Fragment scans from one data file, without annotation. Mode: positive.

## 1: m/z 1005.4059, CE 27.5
902.363 3%
901.358 100%
420.194 2%
381.128 2%
379.112 2%
268.097 3%
266.082 4%
174.044 2%
156.034 2%

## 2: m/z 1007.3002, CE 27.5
1007.299 100%
963.310 52%
921.299 3%
777.221 7%
759.246 40%
591.172 2%
565.193 2%
529.169 15%
439.119 5%
395.135 2%
335.112 2%
317.100 2%
193.048 4%
177.055 3%
163.039 2%
151.076 3%
145.029 3%
85.029 3%

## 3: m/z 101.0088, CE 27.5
101.009 100%
83.015 8%
82.998 9%
79.019 6%
58.962 5%

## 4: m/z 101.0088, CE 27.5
101.009 100%
85.029 11%
82.999 7%
60.951 5%
60.045 5%
59.955 3%
58.962 3%
57.034 3%
56.050 4%
55.055 4%

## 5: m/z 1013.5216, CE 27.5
1013.521 100%
985.528 3%
968.495 2%
916.492 1%
886.466 1%
879.407 1%
872.442 2%
773.373 1%
660.293 1%
416.169 1%

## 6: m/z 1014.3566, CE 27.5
720.260 3%
574.203 38%
412.171 3%
396.177 4%
325.091 7%
250.119 100%
233.092 64%
232.108 4%
205.097 3%
191.081 56%
173.071 8%
163.039 36%
151.086 2%
145.029 3%
135.044 4%
97.029 5%
85.029 4%
73.029 3%

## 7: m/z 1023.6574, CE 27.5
1023.657 100%
995.661 6%
896.594 1%
882.581 2%
783.509 2%
684.442 1%
613.406 1%
585.377 1%
575.393 1%
514.336 3%
476.320 2%
415.269 2%
401.253 2%
377.251 2%
363.239 1%
302.184 3%
278.185 1%
264.170 1%

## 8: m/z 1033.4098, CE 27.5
1033.409 100%
961.424 3%
935.411 1%
793.335 7%
701.306 4%
675.295 1%
630.272 13%
533.219 4%
483.203 5%
473.217 2%
435.201 3%
423.199 2%
370.155 3%
352.166 1%
326.149 1%
255.111 2%
175.085 1%
163.085 1%

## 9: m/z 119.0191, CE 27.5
119.019 100%
102.010 3%
101.009 23%
91.055 23%
65.039 4%

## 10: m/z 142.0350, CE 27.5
137.029 21%
119.019 100%
101.009 30%
69.983 34%

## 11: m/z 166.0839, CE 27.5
166.084 100%
100.113 8%
94.063 1%
58.066 4%

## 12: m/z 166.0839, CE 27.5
166.084 100%
120.020 5%
100.112 6%
87.979 5%

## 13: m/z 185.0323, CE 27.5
120.021 100%
119.020 93%
71.003 89%
65.894 65%

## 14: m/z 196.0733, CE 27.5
196.073 100%
114.128 2%

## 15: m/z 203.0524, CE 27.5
203.052 100%
142.050 1%
114.055 2%
84.045 1%
71.946 1%
69.042 1%
50.001 1%

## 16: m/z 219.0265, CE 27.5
219.029 36%
203.143 96%
160.097 60%
143.118 77%
114.091 40%
94.066 86%
84.081 100%
84.045 35%
72.082 63%
71.013 49%

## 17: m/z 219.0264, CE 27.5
219.027 81%
90.002 54%
84.081 71%
71.018 100%
69.058 59%

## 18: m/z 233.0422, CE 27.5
191.040 70%
161.029 52%
133.035 82%
119.019 100%
101.009 48%
86.097 92%
84.081 73%
50.965 44%

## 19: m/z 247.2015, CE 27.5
104.107 100%
60.082 4%

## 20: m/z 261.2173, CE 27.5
229.032 3%
104.107 100%
60.082 4%

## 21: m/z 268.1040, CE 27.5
268.104 5%
136.062 100%

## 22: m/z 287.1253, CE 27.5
287.125 100%
269.115 1%
121.065 1%

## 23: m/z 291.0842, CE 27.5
291.082 100%
221.018 12%
219.020 18%
183.833 10%
173.030 16%
161.030 26%
144.102 13%
132.113 17%
131.019 12%
130.065 34%
119.019 41%
98.984 13%
72.081 14%
70.042 20%

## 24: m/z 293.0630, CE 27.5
293.062 100%
264.981 5%
264.308 4%
161.995 20%

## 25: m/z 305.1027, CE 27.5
305.102 100%
287.092 16%
247.097 2%

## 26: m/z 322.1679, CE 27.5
322.168 31%
125.015 4%
84.056 100%

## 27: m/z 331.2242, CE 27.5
331.224 100%
176.989 3%
98.985 29%

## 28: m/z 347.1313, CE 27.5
347.131 100%
314.810 1%
301.127 1%
287.110 1%
185.079 1%
136.061 1%
120.081 1%
110.072 1%
95.062 1%
86.097 1%
72.082 1%
67.890 1%

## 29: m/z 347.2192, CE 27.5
347.219 100%
284.296 1%
265.142 1%
249.146 1%
235.130 1%
135.081 1%
121.101 1%
119.086 1%
105.070 1%
102.092 1%
95.086 1%
93.070 1%
88.076 2%
81.071 1%
70.066 1%
69.071 1%
67.055 1%
57.071 1%

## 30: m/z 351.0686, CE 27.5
351.069 100%
266.719 4%
74.109 4%
71.072 5%
66.030 4%

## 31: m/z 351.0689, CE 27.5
351.068 100%
208.097 7%
128.995 5%
117.929 4%
87.981 5%

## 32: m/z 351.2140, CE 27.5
351.214 100%
333.203 1%
276.225 1%
273.725 1%
197.081 1%
179.069 1%
161.097 1%
145.868 1%
121.101 1%
104.073 1%
95.050 1%
74.097 1%
67.055 1%
66.919 1%

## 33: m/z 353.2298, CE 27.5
353.229 100%
335.214 1%
295.094 1%
195.098 1%
191.034 1%

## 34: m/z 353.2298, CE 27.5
353.229 100%
295.096 1%
191.034 1%
183.921 1%
169.875 1%
135.045 1%
111.081 1%
109.102 1%
105.070 1%
103.972 1%
95.086 1%
93.070 1%
79.055 1%
67.055 1%
53.044 1%

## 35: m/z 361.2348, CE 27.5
361.235 100%
343.224 2%
299.235 2%
173.132 1%
147.044 1%
105.070 1%
97.066 1%
95.049 1%
93.070 1%
91.055 1%
81.071 2%
70.066 1%
69.071 1%
69.034 1%
67.055 1%

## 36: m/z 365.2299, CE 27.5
365.229 100%
295.151 1%
291.195 1%
273.185 1%
249.146 1%
205.083 1%
121.101 1%
107.086 1%
105.070 1%
95.086 1%
95.050 1%
93.070 1%
91.055 1%
81.070 2%
79.055 1%
69.071 1%
67.055 2%
55.055 1%

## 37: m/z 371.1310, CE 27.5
371.131 100%
203.052 3%
191.068 1%
98.231 1%
69.760 2%

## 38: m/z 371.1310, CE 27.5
371.131 100%
203.052 3%
179.036 1%

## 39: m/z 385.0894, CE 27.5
385.093 100%
241.038 9%
235.251 8%
226.154 14%
218.766 9%
193.050 11%
177.055 20%
136.061 10%
110.071 20%
70.066 12%
54.923 8%

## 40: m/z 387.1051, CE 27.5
387.102 100%
225.075 2%
207.063 6%
203.053 5%
189.052 4%
163.038 2%
154.185 2%
140.070 3%
112.040 2%
111.044 5%
97.029 3%
86.097 4%
85.029 5%
70.066 5%

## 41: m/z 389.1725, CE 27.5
389.172 100%
327.204 3%
291.307 3%
133.137 2%
85.078 2%

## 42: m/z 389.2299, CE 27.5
389.229 100%
349.168 1%
348.160 1%
328.321 1%
284.294 1%
133.101 1%
105.071 1%
91.055 1%
70.066 1%

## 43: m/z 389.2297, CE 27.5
389.229 100%
328.320 2%
178.860 1%
146.118 1%
145.102 1%
132.102 1%
95.049 1%
88.076 1%
81.071 1%
80.904 1%
70.066 1%
69.034 1%

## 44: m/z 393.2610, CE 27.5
393.261 100%
375.119 1%
156.102 1%
105.070 1%
96.082 1%
95.050 1%
93.070 1%
86.061 1%
81.071 1%

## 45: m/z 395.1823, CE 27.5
395.183 100%
222.082 1%
143.900 1%
87.930 1%

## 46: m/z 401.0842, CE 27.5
401.084 100%
395.388 1%
126.455 1%
113.454 1%
69.543 5%
66.199 1%
64.924 1%
54.571 1%
52.198 1%

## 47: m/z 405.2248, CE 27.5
405.225 100%
119.086 1%
105.070 1%
69.096 1%
69.092 1%

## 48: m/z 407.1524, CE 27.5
407.152 100%
347.082 1%
275.110 4%
69.196 2%

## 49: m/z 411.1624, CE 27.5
411.162 100%
249.110 1%
163.039 1%
105.019 1%
85.029 1%

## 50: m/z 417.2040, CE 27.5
417.204 100%
205.798 4%
120.957 5%
119.086 6%
81.071 8%

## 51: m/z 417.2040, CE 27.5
417.204 100%
205.798 4%
120.957 5%
119.086 6%
81.071 8%

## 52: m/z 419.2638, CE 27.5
135.117 100%
133.101 73%
119.086 65%
93.070 54%
84.081 49%
81.071 79%

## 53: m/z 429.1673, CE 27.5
429.166 100%
279.694 13%
241.312 11%
208.701 12%
148.721 11%
114.663 11%
98.976 17%
76.676 10%
51.177 12%

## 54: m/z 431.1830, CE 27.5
431.183 100%
274.142 1%
98.976 2%
71.927 1%
56.965 1%

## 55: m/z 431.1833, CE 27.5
431.182 100%
413.193 10%
328.267 3%
232.114 3%
133.101 5%
81.071 4%
69.886 7%
69.883 4%

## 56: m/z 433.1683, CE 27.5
433.168 100%
389.180 1%
301.126 7%

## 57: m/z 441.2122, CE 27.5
397.184 63%
235.170 61%
184.074 92%
173.132 63%
133.101 67%
121.101 59%
119.086 72%
109.065 100%
107.086 57%
105.070 76%
95.086 65%
95.050 83%
93.070 55%
85.029 73%
81.071 61%
81.034 94%
79.055 55%
69.034 56%

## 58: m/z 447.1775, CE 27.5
447.177 100%
388.210 2%
345.328 2%
291.485 2%
141.773 1%
78.525 1%
70.845 2%
70.721 2%
62.334 1%

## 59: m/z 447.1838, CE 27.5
447.183 100%
315.141 8%

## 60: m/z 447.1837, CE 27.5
447.183 100%
315.141 8%
151.039 1%

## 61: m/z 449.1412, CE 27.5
449.141 100%
431.148 3%
353.389 2%
287.054 4%
269.156 5%
268.155 2%
132.065 7%
121.065 2%
98.975 2%
94.925 2%
93.070 3%
86.060 4%
85.029 7%
73.029 3%
69.034 4%
67.055 4%
56.966 2%

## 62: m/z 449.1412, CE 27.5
449.141 100%
431.148 3%
353.389 2%
287.054 4%
269.156 5%
268.155 2%
132.065 7%
121.065 2%
98.975 2%
94.925 2%
93.070 3%
86.060 4%
85.029 7%
73.029 3%
69.034 4%
67.055 4%
56.966 2%

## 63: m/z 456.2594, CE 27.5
329.174 74%
266.182 26%
259.097 100%
219.177 28%
191.035 32%
163.038 41%
133.101 37%
121.101 27%
105.916 26%
97.065 84%
85.029 26%
78.026 26%
70.933 48%
69.071 38%
67.055 54%

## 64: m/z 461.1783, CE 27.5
461.179 100%
347.136 5%
329.126 3%
317.008 2%
245.100 4%
237.029 2%
227.132 4%
217.844 2%
211.112 3%
196.105 4%
193.073 2%
127.039 3%
98.976 6%
97.029 4%
69.034 4%
56.966 3%

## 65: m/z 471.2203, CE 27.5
471.220 100%
309.166 2%

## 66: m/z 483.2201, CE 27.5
483.220 100%
321.168 2%
219.174 1%

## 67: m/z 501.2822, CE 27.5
501.282 100%
445.256 1%
377.216 1%
304.774 1%
131.076 1%

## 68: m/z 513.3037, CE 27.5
513.303 100%
284.267 1%
283.264 2%
256.264 2%
185.042 1%
102.092 1%
95.086 1%
93.070 1%
88.076 1%
81.071 1%
70.066 1%
57.071 1%
55.055 1%

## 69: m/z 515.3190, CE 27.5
515.319 100%
313.273 1%
95.086 1%
81.071 1%
67.055 1%

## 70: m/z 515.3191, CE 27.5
515.318 100%
259.079 1%
203.053 1%
159.115 1%
147.117 1%
145.101 1%
143.085 1%
131.085 1%
107.086 1%
105.070 1%
95.086 1%
93.070 1%
91.055 1%
81.071 2%
79.055 1%
69.071 1%
67.055 2%
55.055 1%

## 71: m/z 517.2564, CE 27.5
517.257 100%
339.904 5%
196.073 9%
193.028 4%
109.101 5%
81.070 7%
67.055 8%
58.986 4%

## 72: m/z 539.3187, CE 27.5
539.319 100%

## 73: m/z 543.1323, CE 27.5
543.132 100%

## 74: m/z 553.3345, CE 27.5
553.334 100%
511.228 1%
493.221 1%
203.053 1%
104.071 1%

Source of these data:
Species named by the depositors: Leonurus japonicus
MS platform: Q Exactive
Project: Reference metabolome of Leonurus japonicus, several tissues, redundant spectra removed
